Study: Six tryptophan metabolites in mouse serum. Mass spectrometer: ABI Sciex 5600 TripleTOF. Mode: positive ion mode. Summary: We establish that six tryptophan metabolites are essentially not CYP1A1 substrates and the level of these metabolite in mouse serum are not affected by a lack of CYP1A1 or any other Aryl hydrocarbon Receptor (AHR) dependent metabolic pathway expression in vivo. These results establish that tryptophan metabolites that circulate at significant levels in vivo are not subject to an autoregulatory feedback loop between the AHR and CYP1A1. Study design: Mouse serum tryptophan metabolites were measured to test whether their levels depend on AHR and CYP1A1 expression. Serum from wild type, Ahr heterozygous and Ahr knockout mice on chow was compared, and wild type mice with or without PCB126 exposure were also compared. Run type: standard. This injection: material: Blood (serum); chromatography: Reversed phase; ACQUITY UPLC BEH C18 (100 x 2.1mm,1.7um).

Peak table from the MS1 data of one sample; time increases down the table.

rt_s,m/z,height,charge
1140,792.5558,1.1e3,-
1140,824.5951,1.0e3,-
1140,807.9923,9.3e2,-
1140,213.1077,6.6e2,-
1142,779.5759,1.0e3,-
1142,780.5437,9.4e2,-
1142,309.1312,7.0e2,-
1142,508.3723,4.6e2,-
1142,97.9988,1.8e2,-
1145,759.6382,1.2e3,-
1145,353.1529,8.5e2,-
1145,182.9594,7.3e2,-
1145,420.2571,6.2e2,-
1147,423.7672,1.2e3,-
1147,877.5676,1.1e3,-
1147,443.3323,8.5e2,-
1147,416.7845,7.1e2,-
1153,436.7759,1.1e3,-
1153,400.2720,8.0e2,-
1153,397.3317,6.4e2,-
1153,421.2583,6.3e2,-
1153,419.7554,2.4e2,-
1153,161.0945,2.1e2,-
1153,69.9926,1.9e2,-
1155,848.0559,3.4e2,-
1155,392.2835,3.2e2,-
1158,391.2857,4.7e2,-
1158,441.7654,2.9e2,-
1158,502.2280,1.7e2,-
1160,100.9556,1.3e2,-
1166,335.1237,3.6e2,-
1166,290.8586,3.1e2,-
1166,243.8830,3.1e2,-
1166,245.8782,2.1e2,-
1166,245.8551,1.8e2,-
1168,253.9070,4.9e2,-
1168,353.8320,3.9e2,-
1168,429.7335,3.4e2,-
1168,239.8886,3.4e2,-
1168,329.8090,3.1e2,-
1168,286.8804,2.2e2,-
1171,212.8801,8.8e2,-
1171,213.8865,6.0e2,-
1171,331.8840,5.6e2,-
1171,348.7825,4.2e2,-
1171,312.8056,4.0e2,-
1171,360.8057,4.0e2,-
1171,425.7621,3.1e2,-
1171,254.9076,2.9e2,-
1171,313.8120,2.5e2,-
1171,260.8864,2.2e2,-
1171,210.8857,1.9e2,-
1171,282.9094,1.9e2,-
1171,292.8686,1.8e2,-
1171,402.8054,1.7e2,-
1173,370.8350,9.3e2,-
1173,148.9313,4.2e2,-
1173,479.7115,3.7e2,-
1173,371.8330,2.6e2,-
1173,350.7803,2.0e2,-
1173,356.2783,2.0e2,-
1173,368.8373,1.7e2,-
1176,314.8171,1.8e2,-
1176,349.8883,1.8e2,-
1176,189.9581,1.2e2,-
1176,240.8864,9.6e1,-
1176,174.9528,8.6e1,-
1178,358.8099,4.3e2,-
1178,149.9548,4.0e2,-
1178,351.7814,2.2e2,-
1178,229.8800,2.2e2,-
1178,477.7219,2.1e2,-
1178,498.6809,2.0e2,-
1178,299.8205,1.9e2,-
1178,137.9629,1.2e2,-
1181,494.8104,8.3e2,-
1181,596.6345,3.2e2,-
1181,197.4981,1.9e2,-
1181,393.2914,1.8e2,-
1181,249.1842,1.3e2,-
1181,69.9334,1.2e2,-
1184,398.7594,5.6e2,-
1184,304.8328,3.4e2,-
1184,359.8102,2.1e2,-
1184,613.6368,1.7e2,-
1186,486.6820,3.1e2,-
1189,451.7872,5.6e2,-
1189,392.8118,2.2e2,-
